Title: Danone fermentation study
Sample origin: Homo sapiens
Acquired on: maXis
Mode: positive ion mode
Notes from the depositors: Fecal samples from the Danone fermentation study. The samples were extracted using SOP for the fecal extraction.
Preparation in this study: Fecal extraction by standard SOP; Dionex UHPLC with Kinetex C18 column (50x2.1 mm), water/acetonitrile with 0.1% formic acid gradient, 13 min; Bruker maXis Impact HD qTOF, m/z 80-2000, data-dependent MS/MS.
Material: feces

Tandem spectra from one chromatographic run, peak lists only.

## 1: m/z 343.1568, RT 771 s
MZ:163.0741 | intensity:100.00
MZ:105.0332 | intensity:38.33
MZ:164.0864 | intensity:10.08
MZ:165.0790 | intensity:5.57
MZ:283.0303 | intensity:4.62
MZ:163.0237 | intensity:3.89
MZ:312.8889 | intensity:3.47
MZ:254.9115 | intensity:3.36
MZ:149.0547 | intensity:3.05
MZ:190.9625 | intensity:2.94
MZ:284.1076 | intensity:2.73
MZ:341.1165 | intensity:2.73
MZ:291.1077 | intensity:2.63
MZ:164.1410 | intensity:2.52
MZ:195.0090 | intensity:2.52
MZ:130.9776 | intensity:2.42
MZ:284.8300 | intensity:2.42
MZ:311.9377 | intensity:2.42
MZ:280.8547 | intensity:2.31
MZ:174.9082 | intensity:2.10
MZ:291.7966 | intensity:2.10

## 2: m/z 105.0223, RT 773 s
MZ:89.0034 | intensity:100.00
MZ:83.0477 | intensity:57.74
MZ:95.0480 | intensity:44.42
MZ:77.0392 | intensity:37.76

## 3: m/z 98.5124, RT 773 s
MZ:96.0085 | intensity:100.00
MZ:87.0029 | intensity:36.15
MZ:77.9986 | intensity:25.39

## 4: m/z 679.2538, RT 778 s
MZ:365.1376 | intensity:100.00
MZ:337.1049 | intensity:43.19
MZ:366.1370 | intensity:28.08
MZ:338.1072 | intensity:13.98
MZ:587.8582 | intensity:6.37
MZ:105.0310 | intensity:5.57
MZ:365.0872 | intensity:5.23
MZ:336.8494 | intensity:3.52
MZ:567.6929 | intensity:3.41
MZ:622.1974 | intensity:3.30
MZ:355.1837 | intensity:3.18
MZ:526.7639 | intensity:3.07
MZ:483.2995 | intensity:2.95
MZ:320.9643 | intensity:2.84
MZ:325.0005 | intensity:2.84
MZ:339.1013 | intensity:2.84
MZ:352.8567 | intensity:2.73
MZ:621.8513 | intensity:2.73
MZ:310.8746 | intensity:2.61
MZ:361.4262 | intensity:2.61
MZ:620.8282 | intensity:2.61
MZ:355.1490 | intensity:2.50
MZ:524.1203 | intensity:2.50
MZ:261.1119 | intensity:2.39
MZ:627.8474 | intensity:2.39
MZ:445.1226 | intensity:2.27
MZ:507.8504 | intensity:2.27
MZ:106.0388 | intensity:2.16

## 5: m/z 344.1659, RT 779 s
MZ:163.0752 | intensity:100.00
MZ:105.0320 | intensity:28.22
MZ:164.0772 | intensity:19.48
MZ:317.8532 | intensity:4.38
MZ:123.0361 | intensity:4.27
MZ:337.9790 | intensity:3.44
MZ:124.9885 | intensity:3.23
MZ:223.9193 | intensity:2.81
MZ:269.0167 | intensity:2.81
MZ:300.8473 | intensity:2.71
MZ:165.0751 | intensity:2.50
MZ:282.0277 | intensity:2.50
MZ:89.0824 | intensity:2.40
MZ:298.9954 | intensity:2.40
MZ:163.1489 | intensity:2.29
MZ:149.0442 | intensity:2.19
MZ:263.0682 | intensity:2.19
MZ:229.0757 | intensity:2.08

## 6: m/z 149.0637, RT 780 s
MZ:105.0338 | intensity:100.00
MZ:104.9798 | intensity:6.03
MZ:147.0402 | intensity:5.82

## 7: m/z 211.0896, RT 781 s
MZ:149.0591 | intensity:100.00
MZ:105.0323 | intensity:59.13
MZ:150.0652 | intensity:11.99
MZ:84.9578 | intensity:7.86
MZ:118.9294 | intensity:7.86
MZ:170.9074 | intensity:7.27
MZ:106.0333 | intensity:7.07
MZ:181.0390 | intensity:6.68
MZ:107.0835 | intensity:6.29
MZ:104.0684 | intensity:5.89
MZ:85.0647 | intensity:5.70
MZ:131.9724 | intensity:5.50
MZ:165.0917 | intensity:5.50
MZ:189.9691 | intensity:5.50
MZ:201.0438 | intensity:5.50
MZ:122.9702 | intensity:5.30
MZ:180.9092 | intensity:5.11
MZ:197.0028 | intensity:5.11
MZ:172.9556 | intensity:4.71
MZ:199.0461 | intensity:4.52
MZ:141.0492 | intensity:4.13
MZ:165.9521 | intensity:4.13
MZ:137.0400 | intensity:3.93
MZ:162.0069 | intensity:3.54
MZ:168.0126 | intensity:3.54
MZ:193.9251 | intensity:3.34
